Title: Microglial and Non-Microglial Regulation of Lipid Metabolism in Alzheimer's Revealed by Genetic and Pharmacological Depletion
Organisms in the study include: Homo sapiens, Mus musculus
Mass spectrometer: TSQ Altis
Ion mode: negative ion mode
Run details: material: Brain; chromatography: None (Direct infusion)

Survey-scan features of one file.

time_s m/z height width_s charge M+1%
10 967.5 8.0e4 11 1 91
10 683.9 8.0e4 10 - -
10 654.4 7.8e4 7 - -
10 969.8 7.5e4 14 1 80
10 643.4 7.5e4 6 - -
10 640.9 7.3e4 6 - -
10 949.6 6.7e4 14 - -
10 608.7 6.4e4 9 - -
10 645.5 6.4e4 5 - -
10 903.6 6.2e4 3 - -
10 879.6 5.6e4 3 - -
10 672.1 5.4e4 3 - -
10 985.8 5.4e4 10 - -
10 980.9 5.3e4 6 - -
10 935.4 5.1e4 7 - -
10 964.5 5.0e4 6 - -
10 618.0 4.8e4 7 - -
10 897.8 4.8e4 7 - -
10 726.3 1.5e5 8 - -
10 716.5 1.1e5 6 - -
10 680.3 1.1e5 12 1 67
10 854.4 1.1e5 4 - -
10 684.6 1.0e5 5 - -
10 851.5 1.0e5 12 - -
10 718.6 9.5e4 41 - -
10 737.3 9.5e4 11 - -
10 713.5 9.3e4 6 - -
10 813.9 9.0e4 8 - -
10 860.2 9.0e4 5 - -
10 759.0 8.9e4 6 1 76
10 765.0 8.7e4 5 - -
10 738.2 8.5e4 11 - -
10 732.4 8.3e4 4 - -
10 651.9 8.3e4 9 - -
10 734.3 8.2e4 14 - -
10 662.3 8.2e4 12 - -
10 802.3 8.0e4 4 1 72
10 676.0 7.9e4 31 - -
10 657.6 7.5e4 6 - -
10 735.7 7.5e4 12 - -
10 698.6 7.4e4 6 - -
10 915.6 7.3e4 9 - -
10 980.5 6.0e4 15 - -
10 617.4 5.7e4 10 - -
10 925.1 5.6e4 10 - -
10 809.0 5.3e4 4 - -
10 990.6 5.2e4 13 - -
10 973.4 4.9e4 10 - -
11 786.5 1.3e5 13 1 57
11 863.1 1.1e5 7 - -
11 721.4 8.8e4 17 - -
11 616.6 8.7e4 14 - -
11 831.8 8.7e4 12 - -
11 904.6 8.7e4 22 - -
11 663.1 8.4e4 11 - -
11 644.1 8.3e4 12 - -
11 648.9 7.8e4 22 - -
11 660.6 7.7e4 12 - -
11 673.4 7.7e4 12 - -
11 623.4 7.6e4 9 1 54
11 718.1 7.6e4 22 - -
11 719.9 7.6e4 8 - -
11 755.3 7.3e4 6 - -
11 624.2 7.1e4 10 - -
11 685.1 7.0e4 8 - -
11 613.7 6.8e4 6 - -
11 956.4 6.5e4 8 - -
11 677.1 6.4e4 8 - -
11 934.0 6.2e4 14 - -
11 639.4 6.2e4 17 - -
11 966.9 5.9e4 10 - -
11 647.8 5.8e4 10 - -
11 987.4 5.8e4 7 - -
11 994.6 5.7e4 19 - -
11 704.2 5.1e4 10 - -
11 907.3 5.0e4 8 - -
11 998.4 5.0e4 7 - -
11 955.4 4.2e4 11 - -
11 916.1 4.0e4 14 - -
12 782.7 1.1e5 8 1 62
12 812.9 1.1e5 14 - -
12 702.7 1.1e5 13 - -
12 601.4 9.7e4 22 - -
12 839.7 9.5e4 9 - -
12 619.0 9.1e4 19 - -
12 602.8 9.0e4 10 - -
12 700.0 8.7e4 10 - -
12 829.7 8.5e4 16 - -
12 653.9 8.3e4 12 - -
12 657.2 8.2e4 11 - -
12 645.8 8.0e4 13 - -
12 892.5 8.0e4 10 - -
12 912.3 7.9e4 10 - -
12 695.0 7.6e4 6 - -
12 909.6 7.6e4 16 1 89
12 714.3 7.5e4 10 - -
12 646.6 7.5e4 10 - -
12 735.3 7.5e4 9 - -
12 604.5 7.4e4 26 - -
12 626.8 7.4e4 17 - -
